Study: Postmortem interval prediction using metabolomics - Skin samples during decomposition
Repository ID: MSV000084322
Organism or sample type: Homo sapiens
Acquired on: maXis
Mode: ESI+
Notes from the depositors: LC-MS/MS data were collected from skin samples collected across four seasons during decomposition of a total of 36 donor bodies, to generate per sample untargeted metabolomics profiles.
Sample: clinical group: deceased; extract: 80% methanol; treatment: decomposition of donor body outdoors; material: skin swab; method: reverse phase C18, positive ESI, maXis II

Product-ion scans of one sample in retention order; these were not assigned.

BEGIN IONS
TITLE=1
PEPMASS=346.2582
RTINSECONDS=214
96.0912 10
105.0372 8
106.0267 11
113.1001 10
137.1017 17
140.1476 12
149.0405 11
163.0743 18
170.1064 12
173.1214 9
177.1241 11
187.1324 9
196.0922 9
196.1355 12
197.1273 12
199.1090 11
214.1427 8
233.1508 16
243.1254 8
248.0561 12
263.1630 9
281.1744 10
287.0850 11
310.2113 9
311.1967 9
328.2453 10
329.2185 8
346.2543 100
END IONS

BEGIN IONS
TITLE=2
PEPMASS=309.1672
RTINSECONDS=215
99.0457 12
112.9523 11
143.1048 8
149.0881 8
155.0704 12
161.0773 10
171.1242 8
175.1065 10
175.1481 13
178.9677 10
196.1715 12
204.9655 11
245.1579 14
248.0978 8
265.0688 14
265.1284 9
274.1583 10
275.0641 12
275.1878 13
289.1802 9
291.1642 17
293.2196 8
295.2093 8
307.0624 10
307.1147 16
307.1384 9
307.1967 13
309.1638 100
END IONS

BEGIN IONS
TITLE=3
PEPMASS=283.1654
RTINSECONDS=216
97.1015 25
105.0082 17
105.0675 22
107.0516 72
122.0259 14
129.0844 12
133.0555 17
147.0818 19
154.1265 15
160.9906 17
165.0641 14
176.1086 18
177.0558 15
177.1256 13
189.1284 14
191.1736 19
193.1164 14
205.1094 13
207.1070 13
211.0192 17
230.1315 15
248.2461 21
249.2444 17
251.1321 13
265.2533 14
266.1908 23
279.0583 13
283.1654 100
END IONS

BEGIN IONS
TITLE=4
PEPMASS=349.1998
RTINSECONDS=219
88.9592 97
143.0591 68
175.0868 75
181.0964 78
183.1003 83
195.0900 100
211.1095 75
213.1251 31
217.1462 88
233.1539 62
240.1823 63
243.1163 22
249.0754 72
251.1681 34
259.0790 66
275.1803 74
276.2149 91
285.0708 52
293.1297 65
293.1719 48
309.2104 35
312.1391 49
313.1761 75
313.2407 52
321.1406 29
347.1864 58
END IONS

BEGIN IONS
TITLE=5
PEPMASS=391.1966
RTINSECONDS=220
100.0398 28
147.0607 26
149.0249 25
160.0760 20
167.0358 84
173.0977 18
179.0429 27
183.1430 22
185.0930 31
216.1236 20
217.0881 19
223.1290 29
227.1496 35
231.0412 22
233.1196 24
243.1632 18
246.1106 20
281.1374 18
283.0318 22
295.1985 18
297.1054 27
327.0705 32
357.0987 24
371.1632 28
373.1785 19
375.1794 26
389.0645 47
389.2461 100
END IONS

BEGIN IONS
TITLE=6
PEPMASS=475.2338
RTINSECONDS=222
161.0584 13
161.0974 10
161.1319 8
164.0670 11
193.0932 26
211.0751 9
212.0804 9
213.1116 11
215.1267 8
233.0827 15
243.1237 9
249.0562 8
249.1090 100
250.0927 21
251.0887 9
265.1436 11
275.1020 9
284.1763 9
301.0804 8
303.1062 11
323.1563 11
337.0632 9
401.1042 11
454.2803 11
455.0833 10
455.3065 7
459.1211 10
473.2877 8
END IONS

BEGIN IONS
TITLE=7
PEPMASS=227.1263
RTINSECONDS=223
82.0764 48
87.0505 39
91.0483 59
105.0332 21
106.0254 49
121.0704 64
121.1032 100
127.1156 55
139.0802 45
149.0708 94
163.0709 64
163.1106 80
164.1167 45
180.2325 17
185.0556 70
209.1136 35
209.1392 42
END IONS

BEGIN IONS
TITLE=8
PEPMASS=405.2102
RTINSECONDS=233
91.0543 25
111.0848 19
115.0643 18
126.0521 29
137.0554 31
143.0670 21
163.0803 23
178.0704 18
189.1031 41
213.1024 48
217.1101 25
227.0826 25
235.1378 24
244.1262 25
317.1675 22
355.2211 19
363.2118 19
369.2057 35
370.1674 19
386.2078 19
387.1391 47
387.2067 100
388.1468 27
403.1199 19
403.1341 20
403.1705 19
403.2055 19
405.2162 19
END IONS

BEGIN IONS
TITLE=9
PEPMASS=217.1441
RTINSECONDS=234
93.0773 21
153.1400 16
163.1110 8
181.0739 17
194.0886 21
199.1407 31
217.1472 100
END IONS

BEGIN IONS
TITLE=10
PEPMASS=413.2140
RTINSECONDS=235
107.0861 33
109.0602 24
149.0214 25
149.0658 27
155.1130 63
183.1078 25
191.1083 33
191.1391 27
215.1474 30
219.0844 24
229.1011 21
237.1798 18
244.9667 20
246.1033 20
259.1435 26
301.0790 22
303.1569 35
355.1347 21
367.1817 19
378.1959 28
379.2506 27
393.2256 39
394.2933 28
395.1633 19
397.2896 23
398.2100 20
411.1418 100
411.2409 19
END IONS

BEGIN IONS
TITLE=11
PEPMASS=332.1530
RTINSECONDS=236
95.0846 17
137.0492 12
149.0584 100
167.0626 12
183.0867 10
184.1278 6
185.1037 9
189.0802 11
197.1140 4
200.1587 11
202.1472 11
203.1554 10
213.1480 7
228.1360 16
232.0964 7
235.0861 8
240.1874 11
277.2044 10
278.2028 7
290.1954 6
296.1809 9
297.2274 12
298.2318 4
312.2529 15
315.1171 11
315.1688 6
316.1816 6
330.2742 6
END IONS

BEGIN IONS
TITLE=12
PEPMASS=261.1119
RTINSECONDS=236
95.0891 65
111.1196 51
115.0634 71
142.1294 58
147.1119 87
186.0804 100
195.1773 74
199.1371 49
239.1082 62
243.1250 61
256.9529 54
END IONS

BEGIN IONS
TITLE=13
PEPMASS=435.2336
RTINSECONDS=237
95.0458 16
96.0445 18
99.0419 8
111.0439 22
149.0980 14
185.0783 12
209.0816 39
217.1145 14
217.1446 14
245.1379 25
261.0792 9
261.1161 28
275.1406 20
277.0967 10
278.1628 9
279.1016 12
301.1071 15
351.2258 10
361.2819 8
399.1466 9
399.2384 9
416.2510 18
417.2419 24
419.2607 11
427.1653 11
433.1813 21
433.2317 10
435.2389 100
END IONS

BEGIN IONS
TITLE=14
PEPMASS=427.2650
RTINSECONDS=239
121.0620 9
123.0451 5
149.1805 6
155.1090 7
181.1257 4
183.1065 5
189.1212 5
205.1225 5
211.0893 6
219.0744 6
219.0847 6
227.1405 5
231.1812 7
237.0531 5
237.1439 5
259.1735 6
266.1349 5
334.1636 6
365.1382 5
369.2159 5
381.0757 5
391.2826 6
399.1795 6
408.2138 6
424.2283 5
425.2206 7
425.2506 5
427.2631 100
END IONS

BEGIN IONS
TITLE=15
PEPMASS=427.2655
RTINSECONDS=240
105.0700 24
143.1012 31
163.0411 12
167.0772 20
167.1108 16
173.1039 14
193.1104 24
205.1120 12
209.0709 22
217.1367 19
235.1264 15
271.1526 18
275.1307 15
279.0055 19
285.1179 16
310.0980 16
316.1665 20
356.1623 15
373.2230 20
373.8634 14
391.1832 14
393.1922 13
409.2101 27
409.2509 15
411.2233 16
412.2119 16
425.2271 26
427.2669 100
END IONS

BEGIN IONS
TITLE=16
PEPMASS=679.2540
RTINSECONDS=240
113.0654 5
123.0741 6
129.0698 5
159.0830 4
220.1491 4
222.1216 4
223.0879 5
233.0857 4
261.1373 4
263.1281 4
263.1666 6
271.0927 4
277.0977 5
311.1717 4
337.1016 68
338.1084 14
339.1144 4
351.2069 4
363.1854 8
365.1332 100
366.1310 26
367.1455 4
367.2034 9
381.1271 4
396.0478 4
429.1620 5
604.3947 4
677.3499 4
END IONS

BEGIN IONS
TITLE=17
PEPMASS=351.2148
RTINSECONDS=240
139.1087 61
141.0925 56
151.8793 19
155.0658 66
178.1302 52
193.0752 42
209.1135 31
211.1534 55
229.1311 89
230.1687 80
235.0938 34
265.1561 23
285.1198 33
291.1032 70
292.1134 34
294.1813 43
295.2175 37
310.2341 25
314.2459 41
315.0558 50
317.2070 56
321.1098 33
331.2162 60
333.1820 31
333.2104 29
335.2209 58
347.0279 35
349.1853 100
END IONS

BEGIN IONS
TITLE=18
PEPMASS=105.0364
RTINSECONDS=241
105.0188 25
105.0356 100
END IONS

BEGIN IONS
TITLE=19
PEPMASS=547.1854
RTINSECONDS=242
163.0739 30
177.1057 24
207.0527 27
217.0146 27
219.1417 20
223.1210 24
233.0817 39
236.1335 19
249.9345 19
253.1389 23
261.1024 37
263.0944 22
273.1074 52
307.1366 25
309.1557 46
311.2090 22
336.9978 19
337.0363 20
337.0808 77
337.1005 100
338.0752 28
352.1874 21
411.0696 27
475.2775 35
477.1271 20
510.1909 22
529.2852 25
531.3029 19
END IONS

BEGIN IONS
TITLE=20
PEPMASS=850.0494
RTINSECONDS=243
81.0353 7
97.0232 7
99.0800 7
113.0151 6
155.9945 8
157.1026 10
161.0653 12
175.1140 8
185.0948 7
245.9367 8
247.1245 7
269.0768 7
277.8851 7
304.9436 9
315.1652 7
359.9441 8
431.9491 8
435.1163 8
543.9783 8
583.9213 7
583.9525 8
675.9865 20
789.9944 6
801.4600 8
807.8408 10
807.9894 100
808.9965 15
850.0393 43
END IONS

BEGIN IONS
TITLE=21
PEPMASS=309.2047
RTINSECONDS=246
99.0447 47
105.0369 57
155.1454 78
157.0748 74
160.0795 57
160.1246 46
178.0573 82
181.0051 62
183.0912 55
189.1167 64
193.1266 47
195.1716 54
199.0333 58
205.1010 45
209.1145 57
209.1529 46
223.1234 100
257.1699 48
262.0014 73
263.1470 52
263.1876 73
291.1617 91
292.1800 58
293.1819 45
293.2068 93
307.1080 48
307.1537 88
307.1963 74
END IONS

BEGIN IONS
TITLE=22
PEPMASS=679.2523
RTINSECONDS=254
167.0542 5
227.1248 6
247.1307 4
255.1633 5
279.1968 4
281.0487 4
281.1056 5
293.1624 4
297.1367 4
309.1702 4
317.1712 5
330.1400 5
334.1752 5
335.1400 4
337.1008 55
338.1117 9
358.0958 5
361.1730 4
365.0678 12
365.1356 100
366.1349 16
367.1849 5
368.1859 6
369.2212 4
385.1777 9
445.1985 5
567.2831 5
677.3844 5
END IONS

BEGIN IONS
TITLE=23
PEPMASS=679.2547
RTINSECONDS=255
105.0713 4
117.0667 4
127.0805 4
161.0777 5
181.1205 8
204.1121 4
279.1122 4
284.0275 4
301.1030 5
323.1515 5
333.2991 4
335.1857 4
337.0101 5
337.1021 71
338.1061 12
345.1591 4
365.1356 100
365.1971 7
366.1013 7
366.1409 28
367.1308 5
379.1973 4
390.2294 4
392.1956 4
399.2024 4
466.2222 4
485.8947 5
677.3550 4
END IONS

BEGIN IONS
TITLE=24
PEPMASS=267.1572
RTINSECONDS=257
74.9792 53
101.0611 69
160.9525 67
167.1071 13
171.1019 43
189.1248 62
190.0927 45
191.1244 38
203.0669 48
207.1383 43
209.1163 63
223.0339 43
231.1405 58
249.1687 100
251.1936 50
END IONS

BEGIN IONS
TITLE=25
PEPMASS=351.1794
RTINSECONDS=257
108.0908 13
175.1003 8
181.1204 9
185.1113 7
187.1281 27
187.1540 13
193.1284 11
203.0020 8
225.0919 8
233.0635 8
241.1928 9
247.1015 10
249.0961 16
257.1880 14
260.1326 7
261.1062 12
275.1282 13
279.1334 10
295.1966 15
317.1637 17
320.1576 7
331.1331 10
332.2041 9
333.2966 10
335.2259 13
349.1657 32
349.1982 41
351.1781 100
END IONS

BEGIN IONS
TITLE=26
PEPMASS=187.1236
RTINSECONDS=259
109.0996 15
116.1011 22
163.1112 20
170.0893 21
187.1261 100
END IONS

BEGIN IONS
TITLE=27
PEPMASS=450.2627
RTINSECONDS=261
133.1075 7
163.1452 6
171.0969 8
183.1072 6
189.1132 8
204.0338 6
207.0939 11
227.1251 75
228.1245 10
231.1356 6
245.0645 16
245.1368 56
246.1328 12
264.0886 6
295.0876 7
353.1850 5
389.2593 6
397.1834 10
397.2221 21
398.2292 15
415.1163 8
415.1542 8
415.2313 100
416.2375 28
417.2126 14
429.7349 6
433.2310 10
448.2274 8
END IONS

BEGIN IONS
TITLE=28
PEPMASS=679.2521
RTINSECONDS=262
109.0674 3
147.1231 3
151.0767 4
167.0738 3
173.0610 3
175.1059 3
191.0635 3
193.0856 3
195.0948 4
209.0884 3
297.1271 3
308.1625 3
314.1837 4
335.1465 4
337.1017 38
338.0769 6
338.1033 5
339.1159 3
347.1887 3
365.0258 6
365.1329 100
365.2353 3
366.1361 21
367.1630 3
367.1925 7
392.1386 4
483.2717 3
677.3052 3
END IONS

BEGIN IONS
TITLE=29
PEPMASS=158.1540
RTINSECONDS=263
107.0675 4
115.0330 4
139.1112 12
141.0882 9
158.1565 100
END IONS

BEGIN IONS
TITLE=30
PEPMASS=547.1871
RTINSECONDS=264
105.0750 6
165.1256 7
193.1033 7
209.1426 9
210.0808 9
233.0704 32
257.1320 6
267.2028 9
271.0823 7
309.0809 9
311.2047 6
312.1943 10
334.1870 7
337.0447 8
337.1052 100
338.1188 15
339.0951 8
365.1255 6
391.1561 6
401.2104 6
407.1220 7
411.9482 6
477.2166 6
527.1890 7
527.5273 10
533.2685 7
545.2740 13
545.3199 6
END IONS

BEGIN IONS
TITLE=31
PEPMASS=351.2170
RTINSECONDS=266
109.0936 68
133.0972 96
145.1038 43
146.0823 68
153.1008 51
158.1046 53
175.1438 44
179.1235 100
193.0900 43
194.1588 45
195.0593 57
199.0868 46
205.1371 77
239.0878 62
247.0620 49
269.0507 41
278.2060 68
297.1865 37
301.1048 36
305.0886 45
311.0747 44
319.0516 32
329.2009 41
333.2164 52
334.1273 48
349.1212 53
349.1993 55
349.2567 54
END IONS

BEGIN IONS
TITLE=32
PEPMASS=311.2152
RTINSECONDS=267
98.0571 14
99.0485 20
109.1024 16
121.0714 16
128.9653 18
139.1112 21
141.0861 16
173.1355 17
175.1056 24
177.1276 21
181.1244 24
183.0557 16
185.1279 15
189.1082 84
193.1151 21
195.1404 19
211.1307 18
249.2138 15
258.0998 22
275.1519 16
275.1889 33
277.1810 16
293.2104 100
294.1982 21
295.1608 25
295.1939 21
295.2183 18
309.1736 26
END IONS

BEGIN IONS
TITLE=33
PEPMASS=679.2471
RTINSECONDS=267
79.0539 3
123.0441 4
153.0860 3
237.1111 3
249.0509 3
267.0868 3
282.0123 3
285.0965 7
337.0344 3
337.1029 56
338.1090 17
339.1570 3
349.2029 4
351.1326 3
351.2124 16
352.2168 11
353.2253 11
363.1647 3
364.1893 4
365.0565 3
365.1356 100
365.2218 3
366.0751 3
366.1415 11
367.1354 3
367.2020 8
458.2485 3
544.1777 3
END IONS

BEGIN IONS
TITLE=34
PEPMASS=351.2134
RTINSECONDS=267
105.0347 6
109.0671 6
125.0635 6
139.1104 6
147.1222 6
166.1187 5
201.1070 6
215.1044 5
217.1233 5
232.1196 5
235.1120 5
247.0792 7
251.0955 8
270.9917 7
275.1146 6
285.1779 4
286.0826 8
291.9788 6
297.2299 4
299.1516 6
303.0905 4
315.0542 4
317.0240 6
331.1900 4
335.1832 4
349.1917 15
349.2230 5
351.2101 100
END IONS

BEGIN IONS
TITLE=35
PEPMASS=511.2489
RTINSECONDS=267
95.0501 13
108.0941 18
125.0973 12
171.0791 16
177.1191 13
189.1322 12
191.1006 15
196.9619 14
212.1401 14
233.1102 13
237.1342 12
249.1557 13
255.1662 12
259.1635 15
285.1410 17
298.1114 12
298.1854 13
302.1050 14
309.0743 12
323.1761 17
415.2877 13
439.2928 13
469.2188 13
481.1858 16
509.1531 12
509.2221 14
509.2691 28
511.2473 100
END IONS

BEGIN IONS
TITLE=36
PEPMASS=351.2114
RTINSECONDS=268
95.0923 8
105.0292 14
167.0914 6
175.1308 4
175.1545 8
179.0996 9
193.1186 7
195.0965 9
203.0618 6
224.1297 6
224.9519 9
251.1157 4
261.1438 8
287.1026 5
287.1980 6
288.1637 3
289.0917 9
297.0439 9
310.1797 4
311.1710 6
315.9189 7
334.1494 8
335.1603 7
348.6668 4
349.1301 11
349.1908 16
349.3388 4
351.2120 100
END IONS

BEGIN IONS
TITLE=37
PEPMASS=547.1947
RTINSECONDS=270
139.0401 9
143.1105 14
167.0719 9
169.1183 8
171.0961 8
172.1015 8
191.0948 8
205.1228 8
207.0691 9
213.1172 9
233.0668 8
259.1954 8
261.1101 8
261.1436 8
277.1432 9
285.1614 8
335.1887 10
335.2366 9
337.1062 100
338.1124 13
363.1269 8
367.2052 10
398.1958 8
413.2178 10
424.9349 8
453.9047 7
469.2304 7
491.1215 9
END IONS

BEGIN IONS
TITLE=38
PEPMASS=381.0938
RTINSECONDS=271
105.0371 9
165.0859 6
180.0752 5
187.0000 8
189.0895 5
190.1147 5
201.1229 6
203.1240 9
210.0740 6
231.1031 8
233.0769 20
239.1428 5
240.1574 5
243.1052 7
245.1060 5
252.1554 5
253.1847 7
254.1545 4
263.1682 6
289.1512 9
325.2655 5
339.2000 5
361.2184 5
362.1674 6
379.1424 16
379.2115 11
379.2623 6
381.0921 100
END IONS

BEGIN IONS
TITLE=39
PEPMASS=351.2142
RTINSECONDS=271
99.0478 50
106.0777 62
111.0527 36
116.9554 39
123.0431 46
135.0906 35
173.1100 24
189.0124 26
194.1234 36
231.1738 24
261.1860 30
265.1336 71
266.9770 31
279.1918 42
291.1300 40
292.1571 41
309.1549 26
313.0992 25
322.1484 57
335.1642 49
335.2108 43
347.3166 15
349.1995 100
END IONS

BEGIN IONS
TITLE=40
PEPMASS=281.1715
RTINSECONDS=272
127.1009 17
183.0816 43
189.1041 29
195.1726 25
229.1051 20
235.1218 15
237.1140 14
247.2139 20
261.2137 21
263.1701 31
265.1506 11
265.1744 24
265.2736 22
279.1584 21
279.2325 17
281.1727 100
END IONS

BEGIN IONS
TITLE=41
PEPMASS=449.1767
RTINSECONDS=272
99.0814 11
125.0926 13
125.1018 12
170.0608 11
203.1225 8
207.1258 12
227.0908 10
231.1427 10
235.0685 12
241.1306 14
245.1281 19
277.1790 13
315.1637 11
323.1457 9
334.2469 17
337.1002 8
379.2505 11
379.2796 10
379.9033 11
429.1524 11
429.2243 15
429.2612 10
431.2360 11
433.2666 9
447.1423 9
447.2201 16
447.2479 11
449.1797 100
END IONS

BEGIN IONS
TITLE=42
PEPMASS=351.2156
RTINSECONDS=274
89.0616 25
96.0928 26
105.0274 33
121.1065 31
159.1136 17
165.0719 28
177.0913 29
179.1051 28
181.1538 20
185.1104 21
187.1096 27
191.1177 26
225.1061 19
235.1726 18
245.0161 17
245.0649 19
266.1004 22
273.1543 10
280.1818 11
291.1929 17
297.2293 22
307.2361 24
315.2030 13
333.1429 24
333.1882 25
335.1860 19
349.1992 16
351.2112 100
END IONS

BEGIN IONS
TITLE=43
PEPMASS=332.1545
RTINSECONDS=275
82.0757 3
91.0514 12
125.0987 10
127.1105 13
131.0636 5
141.0950 7
149.0600 100
153.0926 5
166.0602 11
167.9842 13
169.1246 19
182.1261 9
200.1408 9
228.0664 10
251.0650 12
267.0428 7
279.2370 7
285.0462 8
294.2141 5
297.1525 9
297.1997 8
299.1936 12
300.1892 3
303.1073 7
311.0570 7
313.1906 7
315.2012 10
END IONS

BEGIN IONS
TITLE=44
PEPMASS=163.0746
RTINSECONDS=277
104.9808 13
105.0334 35
105.1191 6
163.0724 100
END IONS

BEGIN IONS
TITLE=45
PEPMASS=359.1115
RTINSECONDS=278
97.0670 10
105.0377 10
125.0949 9
127.0705 8
127.1144 9
137.0623 12
149.0249 9
149.0618 11
151.0884 9
153.0702 7
155.1140 11
163.0402 11
163.0737 100
165.0701 9
167.0293 8
169.0735 12
181.1144 12
187.1346 10
193.0438 7
193.1187 8
215.1575 8
217.1125 9
289.1862 9
303.1929 7
325.2368 9
339.2014 9
343.2385 9
357.2001 9
END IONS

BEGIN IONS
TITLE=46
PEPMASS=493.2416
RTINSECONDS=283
109.0656 46
125.1022 41
127.0774 60
133.0121 36
153.1298 46
163.1149 36
165.0959 36
171.1025 39
181.1032 41
195.0683 40
211.0882 36
211.1528 38
220.1049 37
231.0966 41
249.1084 45
253.0152 37
255.1614 40
258.1126 46
273.1427 51
277.0948 37
305.1463 39
306.1852 47
323.1277 36
331.2149 40
332.2735 43
337.0968 90
389.0993 41
491.3014 100
END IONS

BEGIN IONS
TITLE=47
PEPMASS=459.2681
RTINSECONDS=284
109.0609 25
126.0972 27
133.0944 29
135.0381 25
135.1215 35
161.0706 29
163.0785 30
169.1183 43
171.1040 42
189.1184 36
192.0616 26
209.1158 25
227.1197 72
235.1497 27
245.1196 26
245.1376 27
253.0460 30
253.1297 74
253.1492 81
271.1478 66
272.1531 26
279.2427 26
413.0304 24
417.0657 29
423.2336 45
441.2015 48
441.2462 100
457.2531 39
END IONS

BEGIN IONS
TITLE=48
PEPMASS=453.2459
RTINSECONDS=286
97.0654 8
109.1012 8
127.1186 9
155.1083 7
179.1649 7
195.1329 8
205.1116 7
215.1353 7
217.1213 7
219.0902 7
227.1246 10
230.1516 9
253.1348 9
261.0432 9
261.1732 8
265.1631 8
269.1222 6
273.1760 7
283.1269 11
290.2057 6
334.1837 6
353.1874 7
413.2703 7
417.2668 6
419.3387 10
434.3571 6
451.2551 26
453.2424 100
END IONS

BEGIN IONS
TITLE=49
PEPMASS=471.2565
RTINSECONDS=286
133.0916 14
181.1277 30
224.1444 13
227.1268 64
228.1192 24
228.1426 22
229.1309 16
233.0435 14
236.0374 20
245.1370 59
255.0869 14
261.1051 32
270.0694 14
277.1284 14
283.1374 13
283.1597 20
291.1604 15
317.1582 15
329.1323 17
338.1131 15
365.1532 15
417.2880 15
453.2458 100
454.2456 53
455.2479 15
469.1514 15
469.1927 31
469.2398 26
END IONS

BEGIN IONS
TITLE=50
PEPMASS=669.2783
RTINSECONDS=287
135.1176 16
164.0678 13
167.0706 14
173.0518 13
267.1235 13
269.1280 13
287.1429 22
301.0955 16
308.1936 14
337.1106 15
338.1150 12
353.0989 21
353.2004 41
371.2042 18
374.1468 13
381.1268 15
397.2117 14
515.2570 13
526.5240 14
527.0873 13
609.1980 22
609.2369 45
609.3020 27
650.3096 15
651.4029 12
667.3311 24
667.3676 28
669.2830 100
END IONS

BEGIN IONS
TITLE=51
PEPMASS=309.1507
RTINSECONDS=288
111.0772 13
121.0905 14
137.0647 18
161.0389 17
161.0625 14
162.0637 24
163.0799 14
167.1062 16
179.0497 13
179.0800 13
195.1067 13
197.0033 13
215.1089 16
231.0898 12
235.0738 14
241.0920 12
249.1347 18
257.1394 13
267.0873 15
268.1108 12
275.2112 19
276.1224 18
281.0406 12
289.1374 14
291.1252 11
307.1468 11
307.1650 13
309.1494 100
END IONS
